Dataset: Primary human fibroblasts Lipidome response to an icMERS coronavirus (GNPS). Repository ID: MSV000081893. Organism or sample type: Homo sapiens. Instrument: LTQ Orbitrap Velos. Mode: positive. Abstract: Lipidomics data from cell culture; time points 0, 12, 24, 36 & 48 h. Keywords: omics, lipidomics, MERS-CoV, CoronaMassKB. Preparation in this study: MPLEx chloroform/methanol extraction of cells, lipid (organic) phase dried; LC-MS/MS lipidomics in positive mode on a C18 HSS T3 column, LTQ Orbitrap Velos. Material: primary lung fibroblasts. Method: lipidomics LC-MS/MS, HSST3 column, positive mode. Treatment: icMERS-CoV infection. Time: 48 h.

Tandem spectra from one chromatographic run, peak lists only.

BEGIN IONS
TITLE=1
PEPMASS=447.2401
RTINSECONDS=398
180.9634 9
216.0829 6
289.1796 75
297.2423 5
311.1795 8
327.2492 7
343.2051 6
353.3898 5
360.2852 8
376.3950 5
387.2377 21
388.2207 41
389.2880 17
399.1109 5
400.3063 5
401.3414 6
402.2949 11
415.3034 15
428.4186 6
429.2967 28
430.2877 15
431.1251 100
END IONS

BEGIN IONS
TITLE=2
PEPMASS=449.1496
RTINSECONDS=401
123.1584 7
283.2749 6
284.2878 18
319.2636 8
329.2200 6
335.2372 5
349.3492 6
362.3069 6
372.4449 17
376.3177 6
386.4191 32
389.3637 18
391.4020 32
393.1861 100
402.3806 10
403.4400 13
404.3847 18
413.4338 10
417.2938 25
431.3760 92
432.3466 81
433.2084 19
END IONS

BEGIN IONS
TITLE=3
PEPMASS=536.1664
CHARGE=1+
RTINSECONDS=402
133.9821 1
147.0655 2
149.0448 46
167.0554 15
195.0986 1
221.0841 9
223.0634 9
225.0429 3
239.0947 6
277.1770 1
281.0511 53
283.0303 1
297.0837 1
299.0617 100
309.2035 3
326.9653 4
341.0178 8
344.9762 21
355.0694 3
359.0284 16
415.0364 43
503.1079 3
END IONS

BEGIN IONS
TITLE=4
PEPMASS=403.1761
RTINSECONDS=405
138.1142 6
169.1717 7
255.1504 12
265.2012 9
267.1873 7
269.3384 5
271.1880 8
283.2485 40
318.2458 6
327.2823 8
329.2716 19
343.2527 11
344.3367 7
345.3456 7
347.3321 14
359.0930 5
361.2307 5
367.3167 8
371.2068 16
384.3294 6
385.2899 100
386.2665 57
END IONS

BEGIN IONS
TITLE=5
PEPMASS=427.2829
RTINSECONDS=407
123.1166 4
129.0416 4
140.1130 9
185.1024 17
203.0989 4
258.1710 46
269.2022 41
279.2538 5
287.1693 9
292.3183 4
295.1590 9
297.0956 11
315.2639 30
353.2827 7
367.3023 12
369.3497 4
380.3316 100
382.1931 5
395.2357 7
409.3200 18
410.3109 17
427.2885 73
END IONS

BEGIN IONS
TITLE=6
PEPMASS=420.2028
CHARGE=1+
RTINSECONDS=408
123.0564 3
127.1220 7
220.1032 24
258.2317 4
276.2408 5
283.1215 8
292.2314 5
317.2854 12
318.2411 36
336.2098 4
360.2483 8
362.3527 6
363.3083 4
369.3018 5
375.3239 9
385.1423 23
388.3920 12
389.4077 5
392.3958 8
402.3886 63
403.1997 100
404.1833 4
END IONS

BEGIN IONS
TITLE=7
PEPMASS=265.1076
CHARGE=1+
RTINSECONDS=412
81.0283 8
110.9908 7
119.0514 28
123.1041 4
129.0278 46
137.1759 10
149.1673 6
151.1132 5
189.2188 5
191.2233 7
205.1317 11
207.1512 8
209.0760 7
219.1504 20
221.2395 4
223.1993 4
229.1777 14
233.1356 14
235.2658 10
246.2989 8
247.1793 100
248.1010 5
END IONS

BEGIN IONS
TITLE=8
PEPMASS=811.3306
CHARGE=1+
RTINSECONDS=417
208.0561 24
381.2713 21
409.2838 100
425.2760 60
437.3734 19
441.3509 20
511.4647 18
545.2321 26
551.2119 18
583.4883 25
625.5201 44
626.6265 74
637.4612 21
681.6714 30
693.3677 21
723.5745 46
737.4543 20
751.4629 35
753.5776 50
779.4849 54
793.6498 97
794.5408 27
END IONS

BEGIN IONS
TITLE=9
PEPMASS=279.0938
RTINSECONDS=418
123.1656 5
133.0009 4
149.0913 13
167.1235 5
177.1682 3
179.2204 4
193.0843 7
201.1918 4
205.0043 38
217.1658 4
219.1499 10
221.1516 12
223.1267 4
233.1556 8
237.2721 5
243.2817 15
247.1840 8
251.2237 3
260.3242 4
261.2165 100
262.1754 5
279.0919 20
END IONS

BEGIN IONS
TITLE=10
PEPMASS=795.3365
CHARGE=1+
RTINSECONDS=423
237.1747 13
397.4545 16
409.2614 100
565.2776 16
573.3969 24
587.8591 20
593.3090 14
595.4749 16
675.4600 19
690.2043 13
695.5317 14
718.4822 15
732.2959 15
733.6788 22
735.6078 29
737.5206 22
746.0470 20
759.4646 25
760.4656 16
763.5070 22
776.8054 14
777.7687 59
END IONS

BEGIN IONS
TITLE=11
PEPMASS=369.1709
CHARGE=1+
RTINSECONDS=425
103.0572 2
105.0450 100
119.0073 5
137.0371 2
185.1944 5
197.0846 3
203.0908 3
233.1338 14
239.1475 2
249.1256 28
263.1299 9
277.1492 3
281.1938 5
293.2176 4
295.2738 4
309.2270 13
311.3044 5
323.2422 3
327.1532 8
333.3567 3
337.3078 6
351.2550 19
END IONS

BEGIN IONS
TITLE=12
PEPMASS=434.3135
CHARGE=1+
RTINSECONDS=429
292.3280 7
321.0854 2
322.1051 4
322.9725 3
324.0490 5
360.2697 3
361.4268 3
371.3489 8
374.1745 10
375.1446 2
376.3570 86
377.3600 3
387.4312 5
388.2778 34
389.2534 100
392.3863 14
398.3768 3
399.4372 3
402.3613 7
415.2294 2
416.4684 18
417.3219 16
END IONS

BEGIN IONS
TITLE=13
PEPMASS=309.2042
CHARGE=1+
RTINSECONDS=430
123.1418 5
149.1482 4
173.1293 5
195.1930 5
207.1935 7
209.1823 8
221.2474 4
233.1743 10
235.2911 10
237.2892 6
239.0925 21
245.2959 4
249.1969 15
251.1056 17
263.2098 10
265.3161 4
267.2367 5
273.2407 14
277.2606 44
279.1957 5
281.1671 7
291.1568 100
END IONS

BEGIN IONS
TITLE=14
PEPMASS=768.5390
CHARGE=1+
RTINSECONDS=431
381.3889 12
393.4430 35
451.2770 12
503.2936 16
577.7209 11
627.6766 32
632.3025 13
636.2966 12
664.7037 21
668.5955 15
674.6521 22
683.4668 24
705.4526 17
708.5615 14
709.5364 13
710.4250 12
724.1877 17
733.5189 60
736.4777 15
738.4261 11
750.6201 100
751.6016 61
END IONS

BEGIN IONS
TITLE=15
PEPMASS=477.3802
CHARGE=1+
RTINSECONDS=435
102.0808 100
375.2811 12
376.3249 24
377.3179 3
417.3423 2
419.3218 1
441.3861 2
459.2994 7
460.3058 3
END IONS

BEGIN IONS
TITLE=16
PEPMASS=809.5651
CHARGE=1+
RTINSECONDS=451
378.2271 14
394.2823 14
412.1970 31
416.3201 28
434.3665 47
437.4828 14
552.2462 15
587.3633 16
624.6947 68
635.5594 13
675.6317 15
722.3854 19
732.4210 16
751.5272 52
752.6016 14
773.5314 22
777.6184 20
780.4620 21
787.8804 21
791.6115 100
792.5540 41
800.4086 37
END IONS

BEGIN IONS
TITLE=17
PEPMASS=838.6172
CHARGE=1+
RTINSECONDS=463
359.3475 2
433.3252 2
465.4165 2
632.0817 2
637.6250 2
651.5110 2
652.7190 2
653.6930 100
654.5189 6
701.4655 3
703.3966 2
736.4401 3
740.7074 4
754.1703 3
756.2828 2
778.4486 2
779.6941 4
807.5796 2
808.4128 4
820.6987 9
821.5781 10
829.7491 3
END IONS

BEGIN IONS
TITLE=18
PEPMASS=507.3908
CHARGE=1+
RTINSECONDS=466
130.1327 6
132.0733 100
337.3557 2
376.3104 27
377.1614 4
395.3603 4
419.3174 5
420.4886 2
425.3484 2
433.4075 3
447.2462 12
449.2307 7
456.4479 3
461.4548 2
463.2691 2
471.4861 2
472.5428 2
475.3749 5
477.4123 2
480.2740 2
489.3696 23
490.3265 9
END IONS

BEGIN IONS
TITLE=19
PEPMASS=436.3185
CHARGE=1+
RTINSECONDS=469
98.9845 5
102.0916 7
123.1172 3
124.1122 2
153.1737 2
202.1070 5
203.1118 3
237.0900 3
376.2591 14
377.2628 100
378.2605 5
392.4054 2
END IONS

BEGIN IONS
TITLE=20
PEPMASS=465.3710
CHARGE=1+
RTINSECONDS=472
156.1105 3
241.1644 3
293.2257 5
303.0361 3
325.2670 2
333.3285 3
335.1200 10
363.2697 3
376.3018 54
377.2628 91
378.3151 100
379.3944 6
391.3727 8
402.3907 4
405.3309 18
407.3213 6
414.4435 3
419.2812 3
420.9540 6
429.4048 4
433.2520 7
447.2834 36
END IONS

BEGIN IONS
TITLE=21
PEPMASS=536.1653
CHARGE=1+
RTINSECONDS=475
147.0658 2
149.0450 54
151.0728 4
167.0555 18
221.0843 10
223.0635 9
225.0430 6
239.0946 7
277.1770 3
281.0513 53
283.0301 2
299.0619 100
321.2038 1
326.9657 5
341.0179 7
344.9765 30
353.2302 3
355.0701 3
359.0288 15
399.0050 1
415.0367 27
END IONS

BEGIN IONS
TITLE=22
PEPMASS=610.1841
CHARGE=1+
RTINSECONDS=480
91.0574 1
147.0656 1
149.0447 29
167.0553 10
221.0840 37
225.0425 5
239.0945 27
266.9985 6
268.9779 3
281.0509 19
285.0094 63
299.0616 36
326.9649 2
339.0379 2
344.9759 10
355.0695 100
359.0285 2
373.0802 2
400.9845 18
415.0360 9
418.9951 13
489.0560 1
END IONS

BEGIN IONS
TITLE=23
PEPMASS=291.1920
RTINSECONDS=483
121.1075 4
123.1036 8
149.0801 20
163.1978 8
169.1354 7
179.1409 5
189.2361 6
209.1675 47
215.2186 5
217.2057 6
218.1707 6
219.1790 5
231.1818 22
233.2000 6
235.2396 8
245.2393 16
247.2396 12
249.2961 7
255.3065 24
259.2065 6
273.2672 100
274.2195 30
END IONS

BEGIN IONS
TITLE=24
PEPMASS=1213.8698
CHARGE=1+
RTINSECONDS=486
256.7816 25
420.2308 20
457.4402 22
509.4423 34
667.4305 30
728.1550 23
863.7727 26
913.0867 39
916.8778 37
917.9338 25
950.2743 42
1054.0947 22
1078.6533 71
1112.5918 31
1129.3719 38
1139.8688 21
1143.8757 21
1154.6256 41
1165.1477 100
1181.9099 43
1195.4391 32
1196.9766 89
END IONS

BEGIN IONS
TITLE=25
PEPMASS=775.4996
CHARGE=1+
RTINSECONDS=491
398.2412 59
399.2446 100
400.2473 57
END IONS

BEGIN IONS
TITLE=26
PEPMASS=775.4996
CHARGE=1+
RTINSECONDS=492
398.3281 55
399.3297 100
400.2978 59
401.1414 2
END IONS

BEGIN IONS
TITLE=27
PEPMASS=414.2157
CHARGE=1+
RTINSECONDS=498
129.1020 7
211.2197 7
253.2708 6
255.1333 6
256.3185 5
269.1942 8
284.9783 5
301.2500 5
313.3851 9
326.8901 17
330.3623 7
351.3890 12
354.2986 7
355.2335 14
358.2593 11
369.4300 7
379.3233 18
381.9797 8
385.4029 5
395.7108 27
396.3405 61
397.2997 100
END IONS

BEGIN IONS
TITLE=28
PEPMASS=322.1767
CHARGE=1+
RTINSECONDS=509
209.1107 12
217.2440 9
220.1837 7
221.1945 7
222.2564 7
230.1134 7
234.2378 18
238.1863 10
248.1210 11
250.3081 55
251.1390 8
264.3276 7
266.2346 59
275.2775 8
277.2710 8
278.3165 17
287.3270 6
290.3134 99
291.3158 20
294.2167 10
304.2539 100
305.2234 38
END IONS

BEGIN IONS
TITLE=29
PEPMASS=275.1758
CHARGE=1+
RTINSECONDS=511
109.1450 3
135.1067 2
149.0900 12
153.1245 10
159.1041 2
165.1617 4
189.1611 4
191.2326 3
193.2286 2
201.1762 9
203.2372 4
205.1950 5
215.1636 17
217.2085 14
218.2532 5
229.2531 19
231.1478 11
233.2609 8
243.0841 5
247.1932 23
257.3143 100
258.2442 12
END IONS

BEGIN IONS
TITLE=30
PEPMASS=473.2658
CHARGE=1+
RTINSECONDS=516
102.0914 100
103.0947 28
104.0991 1
105.0698 3
116.1074 1
123.1168 22
124.1201 12
128.1069 5
129.1106 2
184.1692 6
185.1727 5
302.1970 2
303.1996 3
372.2217 2
425.3094 6
426.3143 2
END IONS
